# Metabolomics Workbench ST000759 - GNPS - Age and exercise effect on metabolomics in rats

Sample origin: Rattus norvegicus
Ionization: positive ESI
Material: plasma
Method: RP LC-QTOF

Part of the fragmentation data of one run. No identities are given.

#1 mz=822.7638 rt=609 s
m/z 520.436,4%;521.453,13%;522.458,23%;523.468,55%;524.475,64%;525.478,61%;547.470,19%;548.474,65%;549.479,100%;550.489,16%;551.493,30%;552.509,5%;553.509,5%;575.500,10%;576.504,44%;577.510,75%;578.520,11%;579.522,17%;604.536,8%;605.537,11%;805.718,5%.

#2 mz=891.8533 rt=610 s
m/z 88.114,98%;89.118,11%;100.112,5%;264.267,7%;265.276,6%;517.423,4%;550.474,4%;576.508,4%;577.523,27%;578.522,37%;579.534,50%;580.536,100%;587.596,5%;589.516,6%;603.527,8%;604.504,4%;604.535,11%;605.545,4%;606.552,9%;617.498,5%;618.523,11%;874.749,26%.

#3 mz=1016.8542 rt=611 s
m/z 88.113,13%;102.129,1%;161.086,3%;162.092,2%;162.106,1%;184.073,1%;549.477,3%;575.510,5%;717.399,2%;852.694,1%;929.771,5%;956.699,11%;956.727,2%;957.709,8%;998.679,3%;999.691,10%;999.709,10%;999.725,2%;1016.856,100%.

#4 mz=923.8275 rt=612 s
m/z 269.226,5%;287.237,8%;337.274,6%;339.289,9%;340.292,6%;575.502,16%;576.505,25%;577.517,7%;578.520,12%;600.504,6%;601.518,58%;602.521,100%;603.534,20%;604.536,37%;623.501,22%;624.505,46%;625.518,18%;626.521,41%;649.515,9%;650.520,22%;888.749,6%;906.760,72%.

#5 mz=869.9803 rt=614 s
m/z 88.111,60%;89.120,33%;572.595,100%;589.610,26%;768.573,15%;782.562,83%;782.592,30%;852.839,32%.

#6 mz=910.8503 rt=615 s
m/z 203.180,4%;262.254,9%;287.237,7%;327.289,4%;339.289,6%;563.499,26%;575.501,4%;577.516,27%;587.499,5%;589.517,100%;591.532,10%;601.516,9%;611.500,33%;612.605,13%;613.515,18%;623.500,18%;625.515,20%;637.516,22%;651.531,9%;875.748,5%;892.844,78%;893.755,55%.

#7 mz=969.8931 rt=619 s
m/z 88.113,100%;89.116,9%;100.114,3%;578.517,3%;952.800,3%.

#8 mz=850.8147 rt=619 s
m/z 549.486,42%;550.489,97%;551.492,96%;552.505,24%;553.508,25%;575.501,32%;576.504,89%;577.508,100%;578.519,57%;579.523,65%;603.533,8%;604.536,32%;605.539,42%;833.746,14%;848.055,3%.

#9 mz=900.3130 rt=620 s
m/z 203.179,5%;269.227,4%;287.235,7%;288.240,5%;313.273,6%;339.287,5%;340.292,4%;575.503,4%;576.503,7%;577.516,52%;578.521,100%;579.522,10%;599.504,13%;600.503,24%;601.516,40%;602.521,5%;603.534,22%;625.515,16%;626.521,31%;627.526,5%;882.758,28%;883.767,12%.

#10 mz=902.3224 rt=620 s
m/z 339.291,3%;577.513,3%;578.518,7%;579.524,10%;580.524,8%;597.858,6%;600.507,4%;601.515,42%;602.517,100%;603.526,43%;604.534,56%;605.541,6%;627.522,4%;628.529,5%;884.772,17%;885.771,4%;902.319,8%.

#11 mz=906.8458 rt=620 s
m/z 88.114,2%;102.129,41%;624.503,2%;888.875,2%;906.839,100%.

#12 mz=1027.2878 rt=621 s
m/z 266.994,13%;281.051,35%;298.093,18%;341.018,19%;355.068,59%;371.089,30%;371.104,10%;372.094,10%;372.107,15%;429.065,5%;445.102,16%;446.115,5%;1027.277,100%.

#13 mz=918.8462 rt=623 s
m/z 88.114,11%;612.884,7%;613.890,100%;614.894,15%;918.844,47%.

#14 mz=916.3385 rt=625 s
m/z 610.869,8%;611.876,68%;612.883,61%;613.889,26%;614.890,4%;916.334,100%.

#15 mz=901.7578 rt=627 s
m/z 263.237,6%;265.253,4%;289.253,3%;339.290,6%;340.293,3%;575.502,4%;576.504,8%;577.517,17%;578.520,28%;599.501,38%;600.504,58%;601.516,77%;602.518,100%;603.532,70%;604.534,93%;605.550,10%;606.550,19%;627.532,17%;628.536,35%;866.764,15%;884.773,86%;898.923,6%.

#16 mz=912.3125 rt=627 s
m/z 578.526,4%;591.532,8%;599.495,3%;600.508,5%;601.517,4%;602.520,8%;603.536,7%;604.540,10%;607.854,16%;608.860,23%;609.864,20%;610.871,14%;611.875,10%;612.878,7%;613.872,3%;625.521,3%;628.537,3%;884.800,3%;894.861,8%;895.761,2%;901.811,3%;912.314,100%.

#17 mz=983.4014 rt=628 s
m/z 83.083,3%;88.113,14%;100.113,27%;355.051,8%;430.082,4%;578.525,2%;983.392,100%.

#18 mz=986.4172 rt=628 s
m/z 88.113,9%;102.129,15%;103.130,2%;986.413,100%.

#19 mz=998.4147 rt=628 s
m/z 88.113,32%;89.117,3%;100.114,1%;102.126,5%;116.142,2%;371.092,3%;603.529,7%;625.506,2%;677.563,1%;855.706,5%;945.723,1%;998.420,100%.

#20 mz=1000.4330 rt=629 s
m/z 88.113,6%;100.110,4%;100.120,2%;102.129,7%;116.140,1%;116.146,2%;117.150,1%;631.544,3%;655.565,7%;679.565,5%;679.598,2%;699.556,6%;919.625,4%;983.809,3%;1000.421,100%.

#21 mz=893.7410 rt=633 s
m/z 59.063,20%;60.086,5%;323.099,8%;551.508,57%;577.515,100%;578.507,19%;592.533,6%;593.542,20%;594.556,9%;595.531,14%;601.529,18%;602.518,12%;613.504,6%;806.551,14%;828.654,11%;833.746,48%;858.695,13%;876.730,12%.

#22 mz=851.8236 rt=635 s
m/z 549.486,5%;550.489,9%;551.503,38%;552.506,64%;577.518,56%;578.521,100%;580.536,5%;606.553,5%.

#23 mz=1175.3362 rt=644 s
m/z 221.086,3%;266.996,3%;281.054,8%;282.051,4%;341.017,5%;342.021,9%;355.068,29%;356.074,2%;371.098,10%;372.099,11%;429.080,3%;429.097,9%;430.099,3%;445.124,11%;503.124,2%;599.499,5%;877.699,7%;1139.969,2%;1140.004,4%;1157.969,18%;1158.029,8%;1175.322,100%.

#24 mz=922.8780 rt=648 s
m/z 59.063,1%;88.113,13%;577.516,1%;577.539,1%;579.522,1%;580.519,1%;601.513,1%;605.564,1%;606.542,2%;606.564,1%;623.499,1%;649.508,1%;862.781,1%;922.870,100%.

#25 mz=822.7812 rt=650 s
m/z 88.114,11%;523.466,42%;523.494,69%;537.522,12%;548.480,7%;549.489,100%;549.506,21%;549.524,74%;551.472,7%;551.491,6%;551.537,62%;563.477,22%;563.549,18%;565.560,12%;577.517,87%;577.565,5%;605.572,10%;762.580,71%;804.596,12%;805.665,6%;805.739,9%;805.753,15%.

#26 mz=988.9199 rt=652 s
m/z 88.113,1%;100.115,2%;102.129,14%;971.817,1%;988.920,100%.

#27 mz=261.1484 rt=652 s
m/z 98.978,56%;101.009,38%;109.103,39%;141.038,100%;142.032,11%;201.085,13%;201.118,53%;242.969,58%;244.111,29%.

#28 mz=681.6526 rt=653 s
m/z 133.101,3%;147.115,4%;161.134,4%;162.136,4%;369.352,22%;370.357,21%;381.356,5%;382.350,4%;383.370,57%;384.372,100%;495.268,4%;496.270,4%;552.324,5%;608.405,9%;664.460,27%.

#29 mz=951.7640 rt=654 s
m/z 60.087,2%;102.129,49%;103.133,8%;933.925,2%;936.802,5%;951.778,100%.

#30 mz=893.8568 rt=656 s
m/z 563.498,4%;564.498,4%;577.519,13%;578.524,18%;579.535,12%;580.537,20%;591.535,48%;592.536,100%;593.550,45%;594.552,98%;605.547,29%;606.552,81%;607.565,5%;608.568,10%;619.565,21%;620.569,48%;622.577,4%;648.599,4%;876.804,5%.

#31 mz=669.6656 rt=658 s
m/z 161.132,3%;369.350,66%;370.355,100%.

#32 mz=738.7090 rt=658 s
m/z 88.075,24%;88.115,100%;370.343,8%;370.362,23%;521.442,81%;579.523,29%;580.536,92%;703.570,64%;736.468,11%.

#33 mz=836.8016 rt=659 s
m/z 184.072,11%;537.472,6%;537.521,56%;551.503,7%;563.535,100%;565.545,14%;577.516,17%;776.578,4%;777.604,4%;819.768,7%;819.789,11%;836.804,83%.

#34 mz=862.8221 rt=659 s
m/z 561.520,11%;563.537,59%;565.552,57%;575.502,13%;577.515,11%;589.552,100%;591.567,9%;603.528,6%;617.586,3%;845.792,14%;862.814,92%.

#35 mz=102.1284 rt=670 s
m/z 57.073,2%;58.068,11%;60.048,46%;60.084,35%;72.082,2%;74.098,9%;102.129,100%.

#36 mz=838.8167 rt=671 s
m/z 184.075,4%;537.521,21%;551.503,7%;565.509,3%;565.553,100%;579.528,12%;593.585,10%;655.608,5%;761.511,8%;773.533,7%;778.608,6%;779.560,5%;779.594,4%;821.787,7%;838.808,58%.

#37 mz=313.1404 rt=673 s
m/z 88.110,5%;91.056,86%;105.031,6%;149.024,100%;205.088,22%;239.073,8%;252.917,3%;269.031,10%;313.143,49%.

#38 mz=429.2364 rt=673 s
m/z 71.087,6%;88.113,10%;102.129,9%;103.134,4%;137.095,5%;149.094,5%;160.093,6%;163.109,9%;163.122,5%;165.092,100%;175.114,8%;177.087,13%;187.112,8%;191.109,8%;205.119,19%;219.145,5%;289.217,6%;317.245,5%;341.019,11%;376.910,4%;401.352,6%;411.362,13%.

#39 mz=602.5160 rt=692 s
m/z 88.113,53%;102.128,2%;133.085,2%;212.118,3%;385.321,3%;415.258,2%;416.249,3%;417.260,7%;441.396,2%;525.221,4%;537.258,5%;555.285,2%;567.404,2%;585.443,2%;602.516,100%.

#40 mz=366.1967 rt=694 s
m/z 88.114,50%;201.045,15%;279.093,100%;366.198,30%.

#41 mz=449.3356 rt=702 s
m/z 59.063,43%;88.111,3%;89.115,1%;102.128,4%;287.053,2%;350.328,2%;365.095,2%;366.972,1%;388.960,2%;388.998,3%;389.116,3%;391.246,1%;414.292,2%;449.341,100%.

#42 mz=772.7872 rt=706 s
m/z 184.073,10%;279.232,3%;298.275,4%;475.523,39%;492.549,5%;571.614,4%;643.638,4%;755.762,80%;772.787,100%.

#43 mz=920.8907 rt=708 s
m/z 369.351,7%;549.484,2%;575.504,3%;577.516,11%;619.604,4%;621.617,47%;623.508,2%;623.589,3%;647.633,67%;649.648,11%;675.663,6%;776.597,2%;835.664,8%;903.872,9%;920.887,100%.

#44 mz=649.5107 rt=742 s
m/z 88.113,17%;562.399,100%;649.502,39%.

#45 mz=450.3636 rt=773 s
m/z 59.063,56%;60.066,6%;60.083,7%;88.114,25%;102.129,7%;203.053,8%;365.105,100%;391.282,8%;415.229,5%;433.208,4%;433.333,5%.

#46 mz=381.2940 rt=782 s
m/z 84.084,1%;88.114,7%;102.128,14%;103.133,5%;135.002,2%;217.115,2%;220.915,1%;238.931,1%;260.956,12%;269.035,1%;279.091,4%;280.099,13%;280.204,1%;294.178,1%;320.928,2%;320.950,7%;320.996,1%;321.065,3%;321.094,2%;321.145,2%;339.198,2%;381.297,100%.

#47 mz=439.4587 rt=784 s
m/z 88.114,100%;89.118,5%;102.129,13%;319.189,3%;352.191,3%;352.207,4%;352.356,14%;379.173,3%;422.353,5%;439.460,71%.

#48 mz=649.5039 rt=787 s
m/z 88.113,15%;562.401,100%;649.504,31%.

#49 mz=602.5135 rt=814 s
m/z 88.114,100%;133.085,6%;212.119,17%;416.260,11%;417.262,16%;525.206,6%;567.456,4%;585.430,17%.

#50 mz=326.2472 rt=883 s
m/z 59.054,5%;88.113,100%;89.118,3%;102.127,8%;107.967,11%;225.122,5%;265.955,26%;265.987,11%;266.152,5%;309.174,9%;309.226,20%;326.246,89%.

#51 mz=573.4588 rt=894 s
m/z 59.063,19%;183.162,3%;253.984,2%;355.285,2%;365.103,2%;384.313,3%;413.266,11%;415.275,3%;430.248,2%;453.178,9%;455.235,3%;485.272,3%;513.187,8%;513.219,6%;513.231,2%;513.360,3%;538.479,5%;538.497,2%;547.260,3%;556.344,3%;571.547,3%;573.467,100%.

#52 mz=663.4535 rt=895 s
m/z 88.115,3%;102.128,6%;439.199,8%;495.263,29%;543.140,2%;551.325,19%;562.400,19%;566.504,1%;575.329,2%;576.415,26%;603.147,1%;603.219,1%;603.246,1%;603.286,1%;607.387,22%;619.450,2%;663.452,100%.

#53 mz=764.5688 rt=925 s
m/z 88.114,1%;102.129,10%;413.265,1%;579.534,10%;764.570,100%.

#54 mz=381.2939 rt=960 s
m/z 88.114,7%;102.128,12%;103.131,4%;135.012,1%;195.119,1%;201.046,1%;218.947,2%;220.921,1%;255.018,1%;260.958,19%;262.979,1%;279.093,4%;280.096,9%;320.943,12%;320.990,2%;321.015,2%;321.056,1%;321.102,5%;321.214,2%;363.001,2%;364.315,1%;381.297,100%.

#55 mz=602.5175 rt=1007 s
m/z 88.114,59%;133.087,4%;212.120,12%;385.317,2%;416.255,9%;417.261,9%;525.211,4%;585.423,2%;585.456,3%;602.515,100%.

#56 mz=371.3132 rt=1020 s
m/z 59.063,44%;88.113,45%;89.116,4%;102.130,15%;103.129,4%;111.045,13%;129.055,26%;147.066,9%;241.179,11%;251.020,9%;259.194,9%;266.996,13%;268.261,8%;284.172,4%;284.203,4%;288.994,4%;311.020,15%;311.125,13%;354.153,9%;354.374,8%;355.071,9%;371.311,100%.

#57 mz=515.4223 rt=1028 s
m/z 55.022,1%;88.113,17%;89.007,1%;89.117,2%;102.129,12%;115.022,3%;125.107,2%;143.016,17%;161.026,1%;329.215,21%;347.224,1%;413.240,1%;413.258,1%;413.276,2%;414.257,1%;414.271,7%;437.210,5%;455.222,9%;455.255,1%;515.416,100%.

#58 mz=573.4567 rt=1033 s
m/z 59.063,16%;88.114,3%;182.164,1%;413.265,3%;415.270,5%;453.182,5%;453.197,1%;513.149,2%;513.181,4%;513.245,4%;538.481,2%;556.415,3%;573.462,100%.

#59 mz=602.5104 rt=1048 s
m/z 88.114,100%;133.087,5%;135.091,3%;177.113,3%;212.119,27%;413.271,5%;415.248,6%;415.266,6%;416.255,9%;417.261,25%;438.262,4%;441.382,4%;482.217,7%;525.221,11%;555.265,3%;567.494,3%;585.407,10%.

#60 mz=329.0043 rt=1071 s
m/z 80.977,8%;98.985,100%;107.968,3%;164.920,5%;174.994,26%;176.989,30%;181.048,4%;183.052,3%;240.876,4%;250.997,20%;252.995,48%;312.048,4%;329.007,94%.

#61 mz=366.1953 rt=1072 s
m/z 88.113,30%;201.044,8%;279.094,100%;314.925,4%;348.975,4%;366.198,33%.

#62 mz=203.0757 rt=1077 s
m/z 82.999,100%;101.009,64%;111.006,5%;142.936,4%;143.021,20%;143.055,81%;161.067,8%;203.076,11%.

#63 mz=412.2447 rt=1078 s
m/z 55.059,4%;83.088,10%;88.115,9%;100.113,85%;232.923,4%;248.003,3%;274.939,7%;289.970,3%;291.953,6%;311.156,4%;321.992,4%;351.977,9%;367.976,10%;368.097,3%;412.249,100%.
